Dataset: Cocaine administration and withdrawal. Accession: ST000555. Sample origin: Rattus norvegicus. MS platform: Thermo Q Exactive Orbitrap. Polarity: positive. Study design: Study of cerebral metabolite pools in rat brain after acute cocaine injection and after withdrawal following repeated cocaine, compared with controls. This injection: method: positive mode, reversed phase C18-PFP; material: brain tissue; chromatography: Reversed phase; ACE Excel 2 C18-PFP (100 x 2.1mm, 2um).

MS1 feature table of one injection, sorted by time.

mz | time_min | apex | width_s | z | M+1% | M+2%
664.4 | 3.22 | 4.1e4 | 4 | - | - | -
729.2 | 3.22 | 4.1e4 | 3 | - | - | -
714.1 | 3.22 | 3.8e4 | 5 | - | - | -
725.2 | 3.22 | 3.2e4 | 3 | - | - | -
784.0 | 3.22 | 3.2e4 | 3 | - | - | -
813.3 | 3.22 | 3.0e4 | 2 | - | - | -
315.2 | 3.23 | 6.7e4 | 3 | - | - | -
222.3 | 3.23 | 5.1e4 | 4 | - | - | -
714.5 | 3.23 | 4.5e4 | 3 | - | - | -
759.1 | 3.23 | 4.0e4 | 3 | - | - | -
316.2 | 3.23 | 3.8e4 | 3 | - | - | -
746.7 | 3.23 | 2.9e4 | 6 | - | - | -
664.0 | 3.23 | 2.9e4 | 3 | - | - | -
861.8 | 3.23 | 2.7e4 | 2 | - | - | -
720.3 | 3.23 | 3.6e4 | 3 | - | - | -
638.4 | 3.24 | 4.9e4 | 3 | 1 | 39 | -
207.0 | 3.24 | 4.0e4 | 12 | - | - | -
550.3 | 3.24 | 3.5e4 | 3 | - | - | -
996.1 | 3.24 | 3.1e4 | 2 | 1 | 53 | -
751.3 | 3.24 | 2.8e4 | 4 | - | - | -
778.2 | 3.24 | 2.7e4 | 3 | - | - | -
994.4 | 3.25 | 8.7e4 | 3 | - | - | -
194.1 | 3.25 | 7.4e4 | 5 | - | - | -
860.5 | 3.25 | 6.5e4 | 3 | - | - | -
688.8 | 3.25 | 5.2e4 | 3 | 1 | 20 | -
840.8 | 3.25 | 4.1e4 | 2 | - | - | -
184.1 | 3.26 | 7.2e4 | 3 | - | - | -
740.8 | 3.26 | 5.7e4 | 3 | 1 | 62 | -
731.5 | 3.26 | 4.8e4 | 3 | 1 | 29 | -
299.2 | 3.26 | 4.2e4 | 3 | - | - | -
328.2 | 3.26 | 4.1e4 | 2 | - | - | -
177.0 | 3.26 | 3.8e4 | 19 | - | - | -
834.8 | 3.26 | 3.2e4 | 5 | - | - | -
903.5 | 3.26 | 2.9e4 | 3 | 1 | 62 | -
741.2 | 3.26 | 8.9e4 | 3 | 1 | 40 | -
248.0 | 3.26 | 8.2e4 | 2 | - | - | -
744.0 | 3.26 | 5.5e4 | 3 | - | - | -
247.2 | 3.26 | 3.7e4 | 3 | - | - | -
901.0 | 3.27 | 4.7e4 | 3 | - | - | -
797.7 | 3.27 | 4.4e4 | 4 | - | - | -
880.0 | 3.27 | 3.6e4 | 3 | - | - | -
759.6 | 3.27 | 2.7e4 | 6 | - | - | -
100.2 | 3.28 | 3.4e4 | 44 | - | - | -
462.4 | 3.28 | 6.3e4 | 2 | - | - | -
209.0 | 3.28 | 3.6e4 | 21 | - | - | -
463.4 | 3.28 | 3.2e4 | 2 | - | - | -
158.2 | 3.28 | 2.7e4 | 15 | - | - | -
262.1 | 3.29 | 8.4e4 | 2 | - | - | -
798.2 | 3.29 | 3.6e4 | 4 | - | - | -
913.7 | 3.30 | 4.9e4 | 3 | 1 | 85 | -
762.0 | 3.30 | 3.5e4 | 3 | 1 | 62 | -
831.7 | 3.30 | 2.7e4 | 4 | 1 | 54 | -
922.8 | 3.30 | 2.7e4 | 4 | - | - | -
783.0 | 3.30 | 7.5e4 | 3 | 1 | 38 | -
173.0 | 3.30 | 6.4e4 | 27 | - | - | -
794.4 | 3.30 | 4.6e4 | 3 | - | - | -
769.0 | 3.30 | 4.1e4 | 3 | 1 | 67 | -
197.0 | 3.31 | 9.6e4 | 6 | - | - | -
782.3 | 3.31 | 9.5e4 | 2 | 1 | 25 | 30
231.2 | 3.31 | 5.3e4 | 3 | - | - | -
814.1 | 3.31 | 3.5e4 | 3 | - | - | -
301.1 | 3.31 | 3.0e4 | 4 | - | - | -
722.5 | 3.31 | 2.8e4 | 3 | - | - | -
214.0 | 3.32 | 9.2e4 | 5 | - | - | -
924.7 | 3.32 | 5.5e4 | 3 | - | - | -
702.6 | 3.33 | 6.8e4 | 3 | - | - | -
350.2 | 3.33 | 4.1e4 | 3 | - | - | -
280.1 | 3.33 | 3.7e4 | 4 | - | - | -
813.4 | 3.33 | 3.1e4 | 4 | - | - | -
343.1 | 3.33 | 3.0e4 | 2 | - | - | -
839.1 | 3.33 | 9.0e4 | 3 | 1 | 45 | -
707.4 | 3.33 | 8.6e4 | 2 | 1 | 18 | -
645.3 | 3.33 | 6.0e4 | 2 | - | - | -
594.4 | 3.33 | 2.7e4 | 3 | 1 | 54 | -
896.2 | 3.34 | 9.4e4 | 3 | 1 | 59 | -
839.6 | 3.34 | 9.0e4 | 3 | 1 | 28 | -
703.1 | 3.34 | 4.6e4 | 5 | - | - | -
175.0 | 3.34 | 4.3e4 | 18 | - | - | -
948.4 | 3.35 | 5.2e4 | 2 | 1 | 93 | -
791.5 | 3.35 | 3.6e4 | 3 | - | - | -
591.4 | 3.36 | 2.9e4 | 2 | 1 | 54 | -
656.1 | 3.36 | 2.9e4 | 2 | - | - | -
816.8 | 3.37 | 6.5e4 | 3 | - | - | -
790.9 | 3.37 | 4.2e4 | 2 | - | - | -
184.2 | 3.37 | 1.1e5 | 3 | - | - | -
119.1 | 3.37 | 6.9e4 | 97 | - | - | -
292.2 | 3.37 | 3.3e4 | 3 | - | - | -
244.1 | 3.38 | 3.5e4 | 3 | - | - | -
971.6 | 3.38 | 3.0e4 | 3 | 1 | 56 | -
644.4 | 3.38 | 2.8e4 | 7 | - | - | -
187.0 | 3.39 | 8.3e4 | 31 | - | - | -
847.4 | 3.39 | 3.0e4 | 4 | - | - | -
923.2 | 3.39 | 2.8e4 | 3 | - | - | -
221.0 | 3.40 | 7.9e4 | 3 | - | - | -
264.0 | 3.40 | 7.5e4 | 3 | - | - | -
355.2 | 3.40 | 3.8e4 | 3 | 1 | 28 | -
248.2 | 3.40 | 3.4e4 | 3 | - | - | -
247.2 | 3.40 | 1.1e5 | 3 | - | - | -
377.2 | 3.40 | 4.5e4 | 3 | - | - | -
918.4 | 3.40 | 4.3e4 | 3 | - | - | -
226.2 | 3.40 | 2.7e4 | 7 | - | - | -
469.3 | 3.41 | 1.1e5 | 3 | - | - | -
372.3 | 3.41 | 4.7e4 | 2 | - | - | -
277.2 | 3.41 | 2.9e4 | 3 | - | - | -
870.3 | 3.42 | 8.5e4 | 3 | - | - | -
870.9 | 3.42 | 6.6e4 | 3 | - | - | -
544.4 | 3.42 | 3.4e4 | 2 | - | - | -
878.7 | 3.42 | 3.1e4 | 3 | - | - | -
725.3 | 3.42 | 8.2e4 | 3 | 1 | 36 | -
622.1 | 3.42 | 4.3e4 | 3 | - | - | -
208.1 | 3.42 | 4.1e4 | 13 | - | - | -
258.1 | 3.43 | 4.5e4 | 4 | - | - | -
952.7 | 3.43 | 3.0e4 | 5 | - | - | -
876.5 | 3.43 | 2.7e4 | 6 | - | - | -
166.2 | 3.44 | 1.1e5 | 4 | - | - | -
783.0 | 3.44 | 4.9e4 | 3 | - | - | -
747.2 | 3.44 | 4.3e4 | 3 | - | - | -
850.9 | 3.44 | 3.8e4 | 7 | - | - | -
738.6 | 3.44 | 3.4e4 | 4 | - | - | -
336.1 | 3.44 | 2.7e4 | 2 | - | - | -
446.9 | 3.44 | 7.9e4 | 4 | - | - | -
335.2 | 3.44 | 6.8e4 | 2 | - | - | -
768.1 | 3.44 | 4.4e4 | 3 | - | - | -
424.2 | 3.44 | 3.9e4 | 4 | - | - | -
426.3 | 3.44 | 3.5e4 | 5 | - | - | -
822.0 | 3.44 | 2.8e4 | 8 | - | - | -
692.5 | 3.44 | 2.7e4 | 3 | - | - | -
445.9 | 3.45 | 1.0e5 | 4 | - | - | -
657.6 | 3.45 | 1.0e5 | 2 | 1 | 37 | -
605.8 | 3.45 | 7.0e4 | 3 | - | - | -
315.0 | 3.45 | 6.9e4 | 5 | - | - | -
920.1 | 3.45 | 6.3e4 | 3 | - | - | -
449.8 | 3.45 | 6.1e4 | 4 | 1 | 44 | -
313.0 | 3.45 | 4.7e4 | 5 | - | - | -
683.4 | 3.45 | 4.4e4 | 3 | - | - | -
468.6 | 3.45 | 4.3e4 | 6 | - | - | -
331.0 | 3.45 | 4.0e4 | 3 | - | - | -
746.6 | 3.45 | 3.6e4 | 5 | - | - | -
785.6 | 3.45 | 3.6e4 | 3 | - | - | -
436.9 | 3.45 | 3.5e4 | 3 | - | - | -
601.9 | 3.45 | 3.5e4 | 3 | - | - | -
718.7 | 3.45 | 3.5e4 | 5 | - | - | -
316.0 | 3.45 | 3.3e4 | 5 | - | - | -
359.0 | 3.45 | 3.3e4 | 3 | - | - | -
829.8 | 3.45 | 3.3e4 | 3 | - | - | -
241.0 | 3.45 | 3.2e4 | 5 | - | - | -
743.9 | 3.45 | 3.1e4 | 3 | - | - | -
917.0 | 3.45 | 2.8e4 | 4 | - | - | -
794.0 | 3.45 | 2.7e4 | 5 | 1 | 63 | -
708.7 | 3.46 | 1.1e5 | 3 | - | - | -
136.2 | 3.46 | 1.0e5 | 3 | - | - | -
604.9 | 3.46 | 1.0e5 | 3 | - | - | -
603.8 | 3.46 | 9.1e4 | 3 | - | - | -
311.9 | 3.46 | 8.1e4 | 3 | - | - | -
270.1 | 3.46 | 7.7e4 | 3 | - | - | -
298.0 | 3.46 | 7.0e4 | 4 | - | - | -
314.2 | 3.46 | 7.0e4 | 3 | - | - | -
797.4 | 3.46 | 6.9e4 | 3 | - | - | -
896.2 | 3.46 | 6.6e4 | 3 | - | - | -
599.9 | 3.46 | 6.1e4 | 3 | 1 | 47 | -
332.0 | 3.46 | 5.9e4 | 2 | - | - | -
425.2 | 3.46 | 5.8e4 | 3 | - | - | -
382.0 | 3.46 | 5.5e4 | 2 | - | - | -
684.0 | 3.46 | 5.3e4 | 3 | 1 | 69 | -
606.8 | 3.46 | 5.2e4 | 3 | - | - | -
607.8 | 3.46 | 5.1e4 | 4 | 1 | 56 | -
731.4 | 3.46 | 5.0e4 | 3 | - | - | -
579.1 | 3.46 | 4.8e4 | 3 | - | - | -
580.1 | 3.46 | 4.7e4 | 3 | 1 | 42 | -
777.7 | 3.46 | 4.4e4 | 2 | - | - | -
610.9 | 3.46 | 4.1e4 | 3 | - | - | -
806.1 | 3.46 | 4.0e4 | 3 | - | - | -
415.2 | 3.46 | 3.9e4 | 3 | - | - | -
861.0 | 3.46 | 3.8e4 | 4 | - | - | -
770.0 | 3.46 | 3.7e4 | 4 | - | - | -
330.0 | 3.46 | 3.7e4 | 9 | - | - | -
758.5 | 3.46 | 3.6e4 | 5 | - | - | -
271.1 | 3.46 | 3.5e4 | 3 | - | - | -
240.1 | 3.46 | 3.5e4 | 4 | - | - | -
704.4 | 3.46 | 3.4e4 | 3 | - | - | -
296.0 | 3.46 | 3.4e4 | 4 | - | - | -
955.3 | 3.46 | 3.4e4 | 3 | - | - | -
563.2 | 3.46 | 3.1e4 | 2 | - | - | -
776.7 | 3.46 | 3.1e4 | 6 | - | - | -
790.7 | 3.46 | 3.1e4 | 3 | - | - | -
617.4 | 3.46 | 3.0e4 | 3 | - | - | -
427.2 | 3.46 | 3.0e4 | 4 | - | - | -
759.4 | 3.46 | 3.0e4 | 4 | - | - | -
924.3 | 3.46 | 2.9e4 | 5 | 1 | 91 | -
792.2 | 3.46 | 2.8e4 | 4 | - | - | -
682.9 | 3.46 | 2.8e4 | 3 | - | - | -
602.9 | 3.47 | 1.0e5 | 4 | - | - | -
179.3 | 3.47 | 8.7e4 | 3 | - | - | -
255.1 | 3.47 | 8.1e4 | 2 | - | - | -
883.5 | 3.47 | 6.8e4 | 4 | 1 | 84 | -
423.2 | 3.47 | 6.5e4 | 3 | - | - | -
448.0 | 3.47 | 6.4e4 | 3 | - | - | -
708.0 | 3.47 | 6.0e4 | 2 | - | - | -
757.1 | 3.47 | 4.5e4 | 2 | - | - | -
592.2 | 3.47 | 4.1e4 | 2 | - | - | -
